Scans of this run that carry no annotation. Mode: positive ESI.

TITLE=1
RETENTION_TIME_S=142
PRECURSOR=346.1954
peak_mz | RA %
----- | -----
133.083 | 44
153.057 | 23
170.061 | 17
185.080 | 100
186.096 | 17
187.110 | 73
211.084 | 19
214.115 | 32
215.104 | 55
229.126 | 25
259.126 | 16
328.205 | 26
329.178 | 18
346.193 | 17

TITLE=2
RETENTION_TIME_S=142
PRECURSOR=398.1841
peak_mz | RA %
----- | -----
84.041 | 54
107.088 | 41
110.092 | 40
116.070 | 48
139.054 | 78
157.119 | 58
167.069 | 100
197.127 | 39
206.128 | 51
215.074 | 40
238.178 | 43
269.129 | 42
276.140 | 51
345.132 | 58

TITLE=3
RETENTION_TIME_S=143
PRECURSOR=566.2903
peak_mz | RA %
----- | -----
85.026 | 20
117.102 | 16
147.059 | 18
211.112 | 17
212.104 | 19
239.149 | 16
243.147 | 19
274.965 | 16
278.142 | 16
304.128 | 17
334.128 | 16
403.224 | 17
493.118 | 19
566.294 | 100

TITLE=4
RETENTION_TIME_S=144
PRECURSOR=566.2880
peak_mz | RA %
----- | -----
129.100 | 46
167.069 | 47
200.136 | 55
251.119 | 40
253.126 | 42
281.150 | 49
282.008 | 45
283.146 | 60
340.151 | 48
477.988 | 41
486.146 | 54
560.772 | 47
563.260 | 45
566.291 | 100

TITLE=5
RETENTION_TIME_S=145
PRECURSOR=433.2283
peak_mz | RA %
----- | -----
129.066 | 25
130.050 | 23
135.120 | 21
159.076 | 28
175.072 | 21
179.112 | 24
185.059 | 23
232.176 | 24
256.134 | 24
284.123 | 64
285.134 | 23
302.135 | 100
429.869 | 22
433.222 | 31

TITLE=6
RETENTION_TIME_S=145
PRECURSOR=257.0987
peak_mz | RA %
----- | -----
125.097 | 34
133.067 | 32
133.087 | 29
135.076 | 23
151.095 | 21
163.077 | 44
165.086 | 22
192.995 | 34
197.046 | 34
197.115 | 35
203.105 | 26
205.090 | 25
240.137 | 32
257.102 | 100

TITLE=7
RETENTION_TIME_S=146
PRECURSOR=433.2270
peak_mz | RA %
----- | -----
136.072 | 45
139.047 | 45
155.092 | 45
175.072 | 49
183.117 | 46
203.068 | 81
207.100 | 50
219.066 | 51
269.112 | 48
284.127 | 100
302.136 | 71
302.190 | 54
307.180 | 46
338.200 | 49

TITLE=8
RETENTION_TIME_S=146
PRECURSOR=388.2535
peak_mz | RA %
----- | -----
195.064 | 37
228.132 | 37
238.099 | 37
240.128 | 33
279.078 | 32
281.154 | 38
290.148 | 41
335.187 | 36
358.109 | 34
369.220 | 38
371.230 | 100
371.293 | 35
373.196 | 33
388.258 | 53

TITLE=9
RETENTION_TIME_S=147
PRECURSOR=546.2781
peak_mz | RA %
----- | -----
113.074 | 38
114.978 | 38
119.148 | 39
166.094 | 36
177.082 | 37
188.070 | 36
243.060 | 40
341.160 | 36
363.122 | 53
415.175 | 41
423.718 | 40
435.157 | 39
528.257 | 37
546.274 | 100

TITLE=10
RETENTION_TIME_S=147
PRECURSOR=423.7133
peak_mz | RA %
----- | -----
129.102 | 48
133.108 | 48
183.103 | 52
195.011 | 46
207.031 | 52
214.124 | 51
238.971 | 55
243.075 | 71
245.079 | 47
286.136 | 47
289.153 | 52
313.198 | 55
377.177 | 45
421.772 | 100

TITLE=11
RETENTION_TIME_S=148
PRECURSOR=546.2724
peak_mz | RA %
----- | -----
151.078 | 46
157.099 | 51
195.067 | 53
209.078 | 47
255.072 | 53
268.135 | 56
300.154 | 55
337.100 | 48
357.057 | 49
376.178 | 100
377.656 | 53
419.159 | 48
538.510 | 48
542.558 | 54

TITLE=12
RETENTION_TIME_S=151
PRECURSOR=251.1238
peak_mz | RA %
----- | -----
94.917 | 32
127.113 | 32
129.091 | 38
145.045 | 40
157.081 | 38
177.095 | 30
181.088 | 28
187.030 | 35
206.088 | 32
222.062 | 43
233.064 | 30
234.140 | 34
235.117 | 29
251.120 | 100

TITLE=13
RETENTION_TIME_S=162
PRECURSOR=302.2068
peak_mz | RA %
----- | -----
83.045 | 55
95.048 | 55
149.061 | 66
171.113 | 65
181.083 | 66
214.072 | 58
231.059 | 55
267.119 | 100
273.125 | 55
275.117 | 58
286.075 | 65
292.040 | 62
293.135 | 66
302.205 | 77

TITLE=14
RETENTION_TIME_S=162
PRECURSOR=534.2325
peak_mz | RA %
----- | -----
129.106 | 66
137.058 | 67
138.065 | 68
161.058 | 81
223.075 | 68
255.107 | 68
271.097 | 97
272.102 | 63
283.149 | 62
285.071 | 77
315.132 | 100
318.178 | 63
481.190 | 76
518.882 | 64

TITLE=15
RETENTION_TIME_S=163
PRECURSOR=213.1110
peak_mz | RA %
----- | -----
135.074 | 44
149.069 | 40
159.116 | 29
163.072 | 75
164.077 | 34
167.071 | 48
168.065 | 34
172.131 | 36
175.067 | 38
184.059 | 33
195.100 | 42
195.119 | 44
197.132 | 36
213.114 | 100

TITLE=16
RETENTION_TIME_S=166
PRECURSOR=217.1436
peak_mz | RA %
----- | -----
95.075 | 45
97.100 | 37
125.096 | 49
130.064 | 33
146.026 | 48
154.035 | 54
154.936 | 43
161.098 | 59
174.069 | 33
180.105 | 33
181.097 | 51
183.095 | 36
199.063 | 52
217.141 | 100

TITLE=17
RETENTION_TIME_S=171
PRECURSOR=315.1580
peak_mz | RA %
----- | -----
105.037 | 37
120.080 | 100
128.058 | 38
133.003 | 40
147.102 | 42
147.884 | 41
149.063 | 42
153.063 | 40
188.070 | 59
212.081 | 37
214.089 | 52
241.085 | 57
263.126 | 38
279.140 | 67

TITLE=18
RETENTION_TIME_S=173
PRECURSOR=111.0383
peak_mz | RA %
----- | -----
87.003 | 100
96.006 | 59
100.029 | 42
108.969 | 36

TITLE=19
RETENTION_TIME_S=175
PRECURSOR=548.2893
peak_mz | RA %
----- | -----
103.038 | 100
104.043 | 56
115.091 | 36
149.054 | 36
179.077 | 37
217.096 | 36
289.146 | 43
307.145 | 40
319.325 | 44
352.111 | 35
418.203 | 35
513.125 | 39
527.513 | 43
548.290 | 50

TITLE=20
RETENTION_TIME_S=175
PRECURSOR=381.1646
peak_mz | RA %
----- | -----
149.066 | 40
210.126 | 36
251.131 | 36
267.162 | 39
289.157 | 35
322.276 | 36
331.108 | 38
333.132 | 47
338.031 | 35
345.140 | 57
363.153 | 58
373.188 | 39
379.211 | 46
381.163 | 100

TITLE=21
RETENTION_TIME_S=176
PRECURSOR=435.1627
peak_mz | RA %
----- | -----
86.096 | 47
155.102 | 55
167.071 | 100
173.050 | 41
181.050 | 74
190.062 | 45
208.065 | 59
219.102 | 45
249.110 | 78
319.055 | 47
380.214 | 45
398.083 | 47
399.222 | 43
433.237 | 49

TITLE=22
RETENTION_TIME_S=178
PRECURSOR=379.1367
peak_mz | RA %
----- | -----
85.068 | 28
147.114 | 33
153.055 | 34
169.120 | 29
181.048 | 100
200.963 | 30
207.062 | 67
208.067 | 27
265.087 | 31
273.109 | 27
340.114 | 27
343.182 | 27
344.727 | 35
361.137 | 35

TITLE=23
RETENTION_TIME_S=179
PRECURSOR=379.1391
peak_mz | RA %
----- | -----
164.042 | 31
170.087 | 32
179.077 | 35
181.054 | 48
185.165 | 100
207.063 | 49
225.133 | 29
255.101 | 29
296.090 | 32
332.049 | 37
333.177 | 29
334.147 | 37
334.659 | 30
377.228 | 32

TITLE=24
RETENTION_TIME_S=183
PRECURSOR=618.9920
peak_mz | RA %
----- | -----
154.056 | 31
157.134 | 31
205.120 | 54
221.139 | 29
267.157 | 44
273.125 | 28
288.103 | 29
342.211 | 28
380.179 | 31
437.250 | 29
513.260 | 43
542.484 | 30
616.122 | 29
618.993 | 100

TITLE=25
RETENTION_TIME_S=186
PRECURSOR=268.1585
peak_mz | RA %
----- | -----
77.099 | 25
88.959 | 23
113.059 | 19
117.981 | 22
123.116 | 24
139.110 | 24
177.050 | 17
225.900 | 25
233.146 | 22
237.081 | 24
239.149 | 17
247.143 | 18
249.147 | 36
268.157 | 100

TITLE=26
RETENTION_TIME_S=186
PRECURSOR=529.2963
peak_mz | RA %
----- | -----
124.047 | 15
129.102 | 16
141.065 | 15
181.049 | 36
233.204 | 15
267.156 | 100
268.158 | 25
269.158 | 16
273.122 | 15
285.127 | 42
312.104 | 16
381.723 | 17
527.246 | 31
527.316 | 19

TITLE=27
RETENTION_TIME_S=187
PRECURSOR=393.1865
peak_mz | RA %
----- | -----
117.160 | 52
123.044 | 45
133.092 | 45
146.086 | 50
164.043 | 56
167.077 | 48
177.122 | 48
181.052 | 51
203.071 | 57
231.092 | 47
256.105 | 48
285.094 | 50
375.153 | 51
393.182 | 100

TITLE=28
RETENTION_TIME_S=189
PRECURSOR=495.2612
peak_mz | RA %
----- | -----
129.099 | 61
160.113 | 68
166.087 | 72
188.111 | 69
205.115 | 89
225.090 | 71
318.185 | 66
320.148 | 100
369.212 | 72
436.730 | 69
437.233 | 62
440.212 | 62
486.768 | 65
493.268 | 89

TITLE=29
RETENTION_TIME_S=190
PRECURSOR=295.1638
peak_mz | RA %
----- | -----
95.062 | 17
95.087 | 14
111.070 | 12
112.129 | 15
115.042 | 14
121.066 | 12
139.048 | 13
195.133 | 15
201.121 | 12
211.098 | 14
230.115 | 15
238.093 | 13
243.218 | 17
295.165 | 100

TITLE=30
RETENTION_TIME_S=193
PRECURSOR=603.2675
peak_mz | RA %
----- | -----
167.071 | 12
211.105 | 16
227.062 | 12
244.283 | 9
245.070 | 20
263.082 | 27
265.109 | 14
365.178 | 11
415.164 | 100
415.228 | 12
416.169 | 28
417.171 | 21
433.172 | 10
478.262 | 10

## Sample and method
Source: Homo sapiens
MS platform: maXis
Time: week 8
Clinical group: healthy
Material: skin swab, Foot
Treatment: personal products resumed
Method: C18 positive ESI, maXis Q-TOF
Study: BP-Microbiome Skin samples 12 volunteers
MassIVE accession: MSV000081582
